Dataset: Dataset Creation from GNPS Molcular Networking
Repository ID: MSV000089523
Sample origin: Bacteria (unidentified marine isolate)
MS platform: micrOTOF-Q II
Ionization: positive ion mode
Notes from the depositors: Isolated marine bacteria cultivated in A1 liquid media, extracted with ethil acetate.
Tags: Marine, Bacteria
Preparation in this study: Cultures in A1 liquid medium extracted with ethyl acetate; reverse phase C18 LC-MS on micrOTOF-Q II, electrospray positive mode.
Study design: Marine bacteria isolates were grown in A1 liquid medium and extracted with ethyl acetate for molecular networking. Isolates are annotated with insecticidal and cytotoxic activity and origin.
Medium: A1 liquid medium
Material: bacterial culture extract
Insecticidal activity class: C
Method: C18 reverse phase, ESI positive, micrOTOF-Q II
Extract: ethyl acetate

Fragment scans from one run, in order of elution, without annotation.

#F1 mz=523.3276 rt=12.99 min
94.0614; 30 / 99.0419; 28 / 265.0661; 28 / 270.0740; 29 / 271.2155; 31 / 277.1068; 31 / 282.1228; 29 / 283.1734; 32 / 289.1693; 38 / 291.1656; 44
293.1205; 44 / 295.1205; 30 / 299.1252; 49 / 301.0883; 35 / 303.1815; 34 / 310.1348; 41 / 320.1570; 67 / 325.1038; 43 / 333.1863; 44 / 336.1391; 34
344.0668; 34 / 349.2773; 32 / 357.1260; 42 / 374.1926; 37 / 376.0824; 29 / 392.1867; 52 / 396.1684; 63 / 419.2086; 41 / 421.2444; 28 / 424.2190; 31
443.2711; 30 / 452.0994; 29 / 494.2314; 35 / 506.3104; 44 / 520.2416; 29 / 521.2239; 100

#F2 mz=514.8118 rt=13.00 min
95.0793; 42 / 99.0421; 34 / 117.0573; 37 / 119.0808; 58 / 133.0731; 45 / 266.0736; 33 / 269.1029; 29 / 273.1034; 27 / 279.0665; 28 / 282.1346; 29
284.1170; 33 / 290.1605; 33 / 296.1150; 33 / 301.0971; 31 / 325.1894; 37 / 341.1477; 36 / 341.2916; 63 / 355.1571; 34 / 370.1738; 32 / 373.1574; 35
381.1601; 30 / 396.2189; 32 / 421.2375; 51 / 435.1944; 29 / 443.2248; 42 / 445.2358; 38 / 480.3114; 29 / 484.2016; 100 / 485.2532; 31 / 496.1884; 40
497.1545; 46 / 497.2748; 41 / 498.1807; 32 / 499.2216; 43 / 512.2093; 28 / 513.2595; 90

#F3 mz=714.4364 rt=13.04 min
111.0829; 58 / 265.0430; 37 / 289.1619; 44 / 292.0996; 57 / 312.1439; 35 / 318.1311; 33 / 321.1929; 43 / 333.1883; 40 / 349.1460; 43 / 350.1555; 84
350.2508; 42 / 352.1810; 37 / 355.1455; 32 / 366.1267; 48 / 372.1897; 40 / 384.1692; 39 / 389.1425; 34 / 390.1880; 43 / 391.2174; 36 / 396.3296; 100
398.7436; 33 / 404.1295; 33 / 405.2195; 31 / 421.1909; 65 / 426.2538; 34 / 465.2778; 41 / 507.1693; 42 / 513.0980; 34 / 537.2045; 38 / 655.3423; 43
656.3292; 53 / 682.2554; 40 / 697.4095; 54 / 698.2681; 69 / 700.2943; 41 / 712.3232; 46

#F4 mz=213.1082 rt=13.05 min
89.0385; 5 / 91.0500; 60 / 92.0502; 8 / 93.0566; 6 / 97.0960; 3 / 98.0538; 10 / 100.0748; 4 / 102.9629; 2 / 103.0529; 100 / 104.0475; 52
104.9591; 4 / 105.0248; 5 / 106.0391; 6 / 109.0551; 7 / 110.9370; 5 / 114.0887; 10 / 115.0554; 31 / 116.0558; 12 / 117.0553; 59 / 117.9717; 3
118.0661; 16 / 119.0550; 6 / 127.0830; 2 / 129.0257; 5 / 130.0690; 13 / 137.0730; 5 / 138.0826; 4 / 140.0516; 4 / 142.0892; 4 / 145.1032; 2
156.0811; 6 / 157.0735; 12 / 168.0640; 6 / 185.1028; 9 / 186.1103; 5 / 194.0760; 4

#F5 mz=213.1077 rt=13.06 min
89.0353; 4 / 90.9450; 2 / 91.0506; 40 / 92.0561; 11 / 98.0512; 15 / 102.0452; 13 / 103.0514; 65 / 104.0463; 100 / 105.0305; 25 / 107.0838; 3
107.9926; 4 / 110.0599; 5 / 110.9331; 4 / 114.0792; 5 / 114.1258; 4 / 114.8491; 3 / 115.0552; 25 / 116.0519; 17 / 117.0567; 78 / 118.0636; 33
119.0895; 3 / 127.1119; 3 / 128.0652; 6 / 129.0607; 3 / 130.0650; 12 / 130.1592; 2 / 131.0632; 4 / 139.1673; 6 / 140.0477; 7 / 141.0587; 4
142.0479; 3 / 144.0704; 19 / 145.0789; 7 / 153.0575; 6 / 169.0800; 4 / 186.1095; 1

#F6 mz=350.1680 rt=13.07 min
86.0480; 33 / 91.0382; 25 / 106.0508; 28 / 130.0659; 100 / 133.0383; 28 / 135.0860; 28 / 137.0595; 25 / 140.0476; 67 / 144.0831; 47 / 145.0502; 25
160.0731; 26 / 255.0849; 97 / 257.1618; 26 / 261.1077; 25 / 263.1161; 28 / 265.1340; 32 / 269.1539; 30 / 273.0899; 48 / 276.0971; 28 / 279.0899; 27
285.1027; 32 / 292.7056; 25 / 307.1725; 32 / 308.0252; 35 / 312.1779; 25 / 313.1752; 26 / 315.1127; 28 / 317.0895; 38 / 331.0867; 30 / 332.0724; 27
332.1936; 37 / 333.1099; 33 / 334.0682; 30 / 335.1177; 29 / 341.1544; 27 / 348.1548; 46

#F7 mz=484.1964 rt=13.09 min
91.0522; 19 / 97.0608; 5 / 107.0397; 7 / 128.0512; 6 / 244.8727; 5 / 264.0636; 5 / 278.1164; 5 / 284.1265; 7 / 286.0996; 5 / 300.1208; 5
301.1177; 7 / 304.1355; 5 / 305.1024; 6 / 307.1317; 10 / 309.1259; 9 / 312.1116; 5 / 320.1353; 11 / 329.1284; 7 / 348.1474; 5 / 352.1601; 7
355.1848; 5 / 370.1700; 8 / 372.1916; 19 / 379.0759; 5 / 381.1997; 8 / 393.1371; 7 / 397.1744; 100 / 398.1880; 10 / 425.1682; 8 / 428.2559; 5
452.1736; 9 / 465.2247; 5 / 468.1838; 35 / 469.1929; 15 / 482.2378; 27 / 484.1978; 47

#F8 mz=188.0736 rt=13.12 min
89.0404; 1 / 90.0410; 2 / 91.0495; 2 / 101.0341; 2 / 102.0437; 100 / 103.0459; 19 / 104.0513; 3 / 105.0550; 3 / 106.0665; 1 / 112.0068; 1
115.0465; 3 / 116.0470; 3 / 117.0542; 40 / 118.0562; 5 / 119.0480; 4 / 127.0390; 2 / 128.0474; 34 / 129.0535; 60 / 129.9299; 1 / 130.0639; 14
130.1662; 1 / 133.0505; 9 / 142.0611; 2 / 143.0684; 1 / 145.0515; 9 / 146.0535; 2 / 160.0774; 5 / 161.0453; 2 / 188.0712; 11

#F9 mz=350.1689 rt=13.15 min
90.0341; 34 / 100.0760; 76 / 102.0521; 51 / 103.0536; 40 / 105.0689; 33 / 126.0537; 33 / 128.0479; 32 / 129.9936; 37 / 130.9904; 40 / 131.9893; 34
144.0352; 51 / 152.1460; 37 / 255.0163; 33 / 258.0684; 66 / 261.0727; 40 / 262.0540; 33 / 268.1125; 36 / 274.1013; 33 / 275.1099; 42 / 276.1444; 32
285.1707; 44 / 287.1870; 32 / 288.1238; 68 / 295.0300; 43 / 306.1533; 40 / 308.1210; 54 / 309.1152; 34 / 315.1967; 35 / 320.1226; 56 / 325.1328; 33
330.0781; 37 / 331.0786; 100 / 332.0645; 33 / 333.1679; 100 / 334.1608; 72 / 348.6657; 47

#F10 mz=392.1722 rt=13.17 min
95.0747; 6 / 98.0908; 58 / 105.0757; 5 / 110.0965; 6 / 116.0449; 13 / 121.0616; 8 / 130.0638; 25 / 136.0536; 5 / 150.1244; 6 / 153.1039; 5
158.0667; 10 / 159.0736; 5 / 262.1091; 5 / 272.1186; 8 / 272.2328; 5 / 273.0314; 5 / 286.0948; 5 / 294.1501; 5 / 305.1490; 5 / 322.1455; 6
329.1389; 7 / 334.1078; 5 / 337.1364; 5 / 339.2366; 5 / 347.1545; 8 / 349.0634; 5 / 364.2648; 8 / 366.3062; 16 / 372.1644; 7 / 372.2333; 5
376.1395; 8 / 378.2817; 20 / 379.2849; 100 / 380.2782; 8 / 389.1661; 7 / 390.1655; 40

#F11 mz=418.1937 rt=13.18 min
100.0709; 2 / 105.0614; 2 / 114.0903; 2 / 115.0613; 3 / 118.0582; 2 / 127.1387; 2 / 136.0697; 3 / 272.1041; 3 / 275.1071; 3 / 276.0981; 2
287.0898; 4 / 288.0966; 42 / 289.1026; 6 / 290.1158; 2 / 291.1169; 2 / 300.1225; 2 / 302.1145; 4 / 303.1017; 2 / 312.0637; 2 / 314.2343; 2
317.1997; 2 / 320.1896; 2 / 339.1855; 2 / 351.1559; 2 / 355.1371; 2 / 357.2011; 2 / 369.1815; 2 / 371.2616; 2 / 374.1793; 2 / 375.0855; 2
385.2199; 2 / 401.1489; 2 / 403.2254; 4 / 416.1598; 2 / 416.2959; 4 / 418.1998; 100

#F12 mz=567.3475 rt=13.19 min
94.0634; 57 / 101.0572; 83 / 103.0844; 51 / 105.0675; 97 / 109.1153; 52 / 111.0496; 54 / 141.0872; 59 / 275.1094; 76 / 276.1155; 100 / 277.1183; 55
290.1614; 57 / 311.0799; 52 / 311.1631; 51 / 328.1475; 92 / 332.1459; 59 / 341.1484; 52 / 348.1358; 52 / 350.1565; 68 / 352.1143; 67 / 361.7534; 54
362.1429; 75 / 375.1180; 62 / 398.1779; 53 / 411.2282; 65 / 415.1885; 62 / 418.1673; 56 / 425.1798; 56 / 435.2598; 60 / 475.3025; 54 / 518.2039; 82
534.2496; 57 / 537.2949; 71 / 549.2668; 54 / 564.1565; 61 / 564.3151; 89 / 565.2515; 85

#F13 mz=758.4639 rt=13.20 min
270.0743; 34 / 298.0732; 29 / 299.0685; 38 / 302.1617; 36 / 310.1108; 36 / 317.1475; 30 / 347.2285; 31 / 350.1701; 100 / 351.2129; 61 / 354.1207; 40
361.8298; 30 / 375.1385; 47 / 387.1926; 30 / 388.1962; 29 / 391.1938; 43 / 396.3305; 35 / 398.3395; 49 / 399.1203; 43 / 410.2926; 60 / 414.2167; 35
424.2560; 33 / 428.2899; 35 / 429.0923; 46 / 431.1057; 36 / 431.2599; 64 / 432.2019; 33 / 433.3418; 36 / 434.1581; 40 / 444.1767; 38 / 484.1709; 41
501.2238; 30 / 564.1374; 34 / 616.1357; 29 / 741.2507; 29 / 743.4507; 40 / 755.3576; 30

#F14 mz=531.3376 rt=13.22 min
273.1342; 1 / 287.1526; 3 / 288.1567; 2 / 289.1669; 4 / 290.1762; 1 / 301.1696; 6 / 302.1777; 2 / 303.1877; 1 / 315.1819; 1 / 329.2060; 1
343.2134; 10 / 344.2207; 2 / 345.2346; 2 / 369.2286; 2 / 371.2436; 1 / 372.2551; 1 / 409.2594; 1 / 459.2507; 1 / 473.2912; 1 / 487.2894; 2
488.3117; 2 / 501.2881; 2 / 502.2895; 1 / 503.3357; 2 / 504.3481; 1 / 515.3045; 4 / 516.3123; 22 / 517.3116; 8 / 518.3146; 1 / 529.3085; 1
531.3325; 100

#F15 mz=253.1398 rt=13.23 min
51.0345; 2 / 91.0490; 42 / 92.0476; 8 / 93.0526; 4 / 95.0432; 2 / 103.0491; 3 / 104.0464; 77 / 105.0504; 15 / 106.0630; 3 / 107.0668; 4
113.0553; 2 / 115.0569; 11 / 116.0493; 12 / 117.0578; 19 / 118.0618; 31 / 119.0602; 66 / 120.0509; 12 / 121.0718; 2 / 128.0475; 36 / 129.0435; 6
130.0600; 7 / 131.0615; 12 / 132.0673; 56 / 133.0656; 5 / 135.0693; 6 / 137.0709; 2 / 142.0585; 5 / 144.0725; 7 / 145.0765; 100 / 146.0734; 11
147.0793; 2 / 160.0838; 2 / 206.1389; 2 / 217.0948; 2 / 220.1107; 4 / 222.1134; 3

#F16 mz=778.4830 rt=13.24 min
99.0420; 43 / 113.0583; 47 / 133.0940; 50 / 260.1617; 38 / 279.1435; 40 / 303.1830; 51 / 304.1859; 44 / 330.0446; 33 / 331.1024; 32 / 335.1856; 32
339.2329; 39 / 349.2032; 39 / 351.1376; 32 / 353.1997; 36 / 373.1878; 35 / 376.1494; 32 / 377.2124; 46 / 382.1901; 35 / 388.1543; 46 / 399.1450; 36
422.1685; 39 / 431.1837; 38 / 435.2555; 68 / 441.2087; 38 / 451.2243; 40 / 452.2502; 37 / 481.2025; 35 / 485.2876; 38 / 490.2164; 46 / 552.2837; 42
586.2393; 57 / 594.0619; 35 / 623.3770; 40 / 743.4553; 57 / 761.4522; 100 / 762.4244; 56

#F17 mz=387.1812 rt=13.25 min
94.0582; 10 / 103.0438; 6 / 109.1185; 5 / 112.0439; 5 / 129.0485; 8 / 130.0617; 12 / 248.1140; 7 / 263.1103; 5 / 264.1113; 6 / 265.1435; 7
270.1652; 6 / 273.1165; 40 / 274.1094; 13 / 280.1186; 5 / 299.0843; 12 / 299.1931; 6 / 303.1505; 5 / 306.1873; 6 / 308.0667; 6 / 309.1923; 6
320.1267; 15 / 331.1613; 6 / 333.1403; 6 / 336.2079; 7 / 339.2015; 7 / 341.1123; 6 / 341.1914; 6 / 343.1701; 5 / 350.1138; 7 / 354.1239; 5
370.1475; 7 / 371.2505; 6 / 372.1821; 9 / 385.1397; 5 / 385.2469; 6 / 387.1832; 100

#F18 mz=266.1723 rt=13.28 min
91.0453; 7 / 93.0569; 4 / 97.0358; 3 / 98.0650; 4 / 103.0493; 27 / 104.0466; 13 / 105.0655; 10 / 107.0587; 8 / 108.0507; 7 / 113.0414; 5
115.0577; 3 / 116.0493; 5 / 119.0826; 4 / 120.0370; 8 / 121.0656; 9 / 122.1007; 3 / 130.0783; 4 / 131.0665; 5 / 132.0411; 4 / 141.0636; 4
142.1171; 4 / 143.0731; 7 / 144.0883; 4 / 166.0548; 4 / 175.0761; 3 / 195.0660; 4 / 230.8562; 4 / 245.1487; 3 / 249.1809; 3 / 259.1189; 3
264.1660; 5 / 266.1715; 100

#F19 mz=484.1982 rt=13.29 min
91.0522; 21 / 100.0689; 10 / 110.0561; 18 / 120.0700; 8 / 166.0642; 9 / 261.1190; 10 / 264.0898; 12 / 269.1034; 9 / 274.1318; 8 / 287.0921; 9
297.0992; 15 / 303.1736; 11 / 308.1341; 13 / 309.1234; 21 / 323.1031; 10 / 324.1681; 12 / 330.1210; 9 / 337.1387; 12 / 340.1119; 8 / 343.0999; 9
346.1946; 10 / 354.1179; 10 / 372.1823; 42 / 379.2768; 9 / 394.3465; 9 / 397.1760; 100 / 398.1734; 12 / 420.7141; 9 / 425.1873; 11 / 437.1729; 9
466.2624; 8 / 467.1808; 11 / 468.1668; 14 / 471.1232; 9 / 482.2614; 37 / 484.1957; 87

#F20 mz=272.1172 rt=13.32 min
89.0312; 1 / 91.0496; 2 / 94.0550; 1 / 102.0318; 1 / 110.0555; 1 / 113.0408; 1 / 115.0536; 5 / 116.0481; 4 / 117.0556; 1 / 120.0386; 1
121.1247; 1 / 122.0729; 1 / 127.0601; 1 / 128.0418; 2 / 129.0481; 2 / 130.0611; 1 / 131.0861; 1 / 134.0573; 1 / 140.0473; 3 / 141.0558; 2
142.0635; 1 / 143.0692; 3 / 144.1021; 6 / 145.0434; 1 / 146.0571; 1 / 155.0737; 1 / 158.1026; 1 / 167.0509; 1 / 229.0600; 1 / 243.0752; 1
254.1020; 1 / 256.0894; 7 / 257.0877; 4 / 259.0972; 1 / 270.1000; 12 / 272.1180; 100

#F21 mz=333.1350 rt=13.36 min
91.0506; 100 / 92.0533; 11 / 104.0618; 2 / 105.0578; 3 / 106.0558; 2 / 107.0819; 4 / 109.0955; 2 / 118.9817; 2 / 119.0827; 2 / 122.0469; 2
130.0652; 2 / 146.0581; 3 / 157.0751; 5 / 186.0646; 2 / 208.1288; 3 / 259.1350; 2 / 260.1617; 2 / 261.0848; 2 / 271.0611; 3 / 272.1273; 2
273.0860; 4 / 276.1065; 4 / 279.1567; 2 / 285.0983; 4 / 285.1878; 3 / 286.0899; 2 / 291.1105; 3 / 296.2449; 2 / 298.1108; 2 / 300.0946; 2
305.1628; 4 / 313.1340; 3 / 315.0857; 3 / 315.1675; 2 / 330.2929; 2 / 333.1317; 44

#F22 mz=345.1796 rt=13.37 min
102.0859; 34 / 105.0677; 53 / 107.0845; 34 / 115.0672; 28 / 119.0426; 35 / 124.1227; 26 / 125.0892; 35 / 157.0879; 34 / 179.1010; 29 / 246.1445; 30
258.1533; 38 / 259.0987; 24 / 260.1377; 26 / 265.1137; 25 / 266.1317; 26 / 269.1172; 60 / 270.1488; 26 / 279.1377; 41 / 284.0635; 28 / 285.1094; 34
291.1925; 38 / 297.1839; 48 / 298.9812; 33 / 301.1527; 26 / 302.1832; 26 / 305.1102; 30 / 311.1168; 43 / 312.0709; 52 / 313.0788; 62 / 316.1097; 31
325.0911; 26 / 327.2204; 38 / 329.1235; 38 / 329.2687; 26 / 343.1685; 30 / 345.1753; 100

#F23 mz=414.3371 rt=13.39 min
97.0608; 4 / 98.0878; 7 / 99.0946; 2 / 109.0955; 4 / 110.0566; 2 / 133.0727; 2 / 145.0732; 3 / 247.0908; 3 / 256.1328; 3 / 262.0304; 2
266.0966; 2 / 268.1419; 3 / 271.1873; 3 / 272.1828; 8 / 279.1116; 8 / 281.0496; 4 / 285.1043; 2 / 292.1176; 2 / 296.9989; 3 / 300.2409; 3
307.2159; 2 / 323.0962; 2 / 328.1901; 2 / 331.1449; 3 / 351.1766; 2 / 353.1298; 2 / 361.1607; 3 / 385.1730; 2 / 395.1682; 4 / 395.2645; 4
396.1294; 3 / 397.1704; 3 / 398.2611; 5 / 412.1970; 7 / 412.3212; 58 / 414.3320; 100

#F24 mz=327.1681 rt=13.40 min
91.0472; 67 / 100.0925; 46 / 103.0573; 42 / 104.0624; 33 / 108.0572; 31 / 109.1111; 31 / 117.0940; 33 / 120.0416; 43 / 121.0488; 31 / 137.1265; 31
145.0950; 38 / 146.0735; 31 / 162.0698; 36 / 267.0854; 86 / 268.1263; 37 / 269.1811; 36 / 270.2339; 33 / 271.1512; 39 / 275.2018; 49 / 275.9668; 33
276.1122; 30 / 280.1033; 31 / 282.0901; 35 / 283.1297; 53 / 284.1245; 49 / 292.1293; 36 / 292.2016; 47 / 293.1983; 73 / 294.0495; 36 / 298.0910; 36
308.0510; 100 / 308.3075; 38 / 309.1205; 46 / 310.1007; 33 / 315.0803; 39 / 325.1908; 88

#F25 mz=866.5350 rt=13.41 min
101.0521; 42 / 155.8938; 40 / 265.1418; 44 / 287.0642; 47 / 299.1136; 100 / 312.1022; 56 / 329.1079; 49 / 331.1154; 43 / 337.2184; 42 / 344.1672; 41
345.1853; 50 / 350.1316; 42 / 388.2648; 43 / 402.0738; 50 / 411.1740; 49 / 421.2526; 42 / 436.3265; 43 / 456.2616; 48 / 461.2427; 43 / 465.1214; 44
471.3128; 44 / 482.2664; 44 / 485.1725; 42 / 486.1825; 99 / 505.2451; 52 / 510.3733; 44 / 529.4261; 44 / 542.2859; 47 / 546.1701; 42 / 565.2089; 47
599.2064; 43 / 612.2012; 42 / 616.2377; 50 / 621.4506; 53 / 777.2294; 59 / 846.7981; 52

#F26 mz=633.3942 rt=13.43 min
111.0735; 65 / 264.1000; 52 / 273.0764; 59 / 290.0962; 64 / 292.1515; 88 / 313.1147; 89 / 315.1265; 68 / 328.1574; 100 / 333.1182; 57 / 337.1068; 51
337.2340; 72 / 341.1100; 69 / 342.1148; 54 / 347.2022; 70 / 355.1143; 65 / 356.1841; 65 / 361.2212; 60 / 362.1226; 50 / 374.1707; 53 / 377.1853; 52
383.1326; 68 / 391.2449; 53 / 409.1372; 52 / 415.1574; 76 / 456.1487; 60 / 474.7846; 59 / 570.3404; 55 / 599.3305; 62 / 602.1804; 51 / 613.2014; 50
615.2233; 57 / 615.2679; 71 / 616.3442; 54 / 617.2362; 54 / 618.1719; 66 / 631.3069; 88

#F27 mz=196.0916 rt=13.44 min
89.0380; 53 / 90.0386; 26 / 91.0422; 14 / 94.0262; 17 / 95.0794; 23 / 96.0764; 25 / 105.0671; 28 / 109.0944; 9 / 110.0947; 28 / 113.0308; 35
114.9232; 13 / 115.0503; 35 / 116.0410; 19 / 117.0634; 100 / 120.9934; 8 / 121.0752; 27 / 123.1156; 29 / 126.0478; 17 / 131.0804; 24 / 134.0676; 21
136.0725; 12 / 139.0379; 33 / 140.0470; 19 / 141.1324; 23 / 154.0707; 26

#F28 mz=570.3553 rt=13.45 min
112.9995; 17 / 124.0729; 18 / 140.0428; 20 / 243.1049; 18 / 258.1487; 19 / 273.1026; 17 / 279.0749; 22 / 281.1391; 19 / 288.0454; 18 / 296.0907; 33
297.0956; 27 / 298.0915; 22 / 299.0967; 18 / 301.1045; 24 / 305.1786; 20 / 321.1691; 21 / 330.1200; 17 / 345.1558; 23 / 350.1489; 22 / 352.1716; 21
362.1982; 25 / 380.1792; 17 / 407.1804; 18 / 428.3828; 17 / 453.2326; 17 / 484.1706; 18 / 526.2349; 20 / 537.1802; 25 / 541.2663; 26 / 549.2507; 22
551.2223; 23 / 552.2226; 20 / 553.2720; 50 / 555.2601; 20 / 560.3817; 19 / 568.2740; 100

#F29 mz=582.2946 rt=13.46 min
120.0807; 100 / 121.0824; 17 / 302.1166; 10 / 304.1316; 25 / 322.1352; 18 / 330.1843; 20 / 333.1960; 17 / 348.1846; 33 / 349.1963; 11 / 355.1675; 13
364.1660; 37 / 365.1471; 11 / 372.1897; 12 / 382.1660; 27 / 399.2057; 19 / 400.2025; 20 / 417.2116; 91 / 418.2045; 36 / 433.1937; 11 / 435.2202; 21
441.2162; 15 / 451.2022; 54 / 452.2005; 23 / 469.2056; 71 / 470.2013; 14 / 519.2423; 15 / 536.2846; 32 / 537.2758; 17 / 546.2597; 29 / 554.2863; 37
555.2971; 11 / 564.2706; 47 / 565.2737; 17 / 580.2958; 13 / 580.4377; 12 / 582.2902; 31

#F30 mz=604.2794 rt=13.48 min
94.0219; 4 / 106.0486; 5 / 111.0841; 5 / 258.0970; 5 / 261.0826; 5 / 276.0956; 6 / 279.0855; 6 / 285.1081; 5 / 298.1134; 7 / 304.1627; 9
314.1278; 9 / 337.1269; 4 / 342.1649; 5 / 343.1045; 5 / 368.2021; 7 / 375.0944; 5 / 383.1644; 6 / 394.1817; 5 / 396.1391; 4 / 398.1353; 6
399.1970; 5 / 402.2346; 5 / 417.1312; 5 / 439.1981; 4 / 453.2658; 6 / 454.1949; 5 / 472.1670; 5 / 483.2313; 4 / 574.2419; 5 / 586.2239; 6
587.2443; 8 / 588.1511; 5 / 589.2200; 5 / 601.3837; 7 / 602.2766; 6 / 604.2764; 100
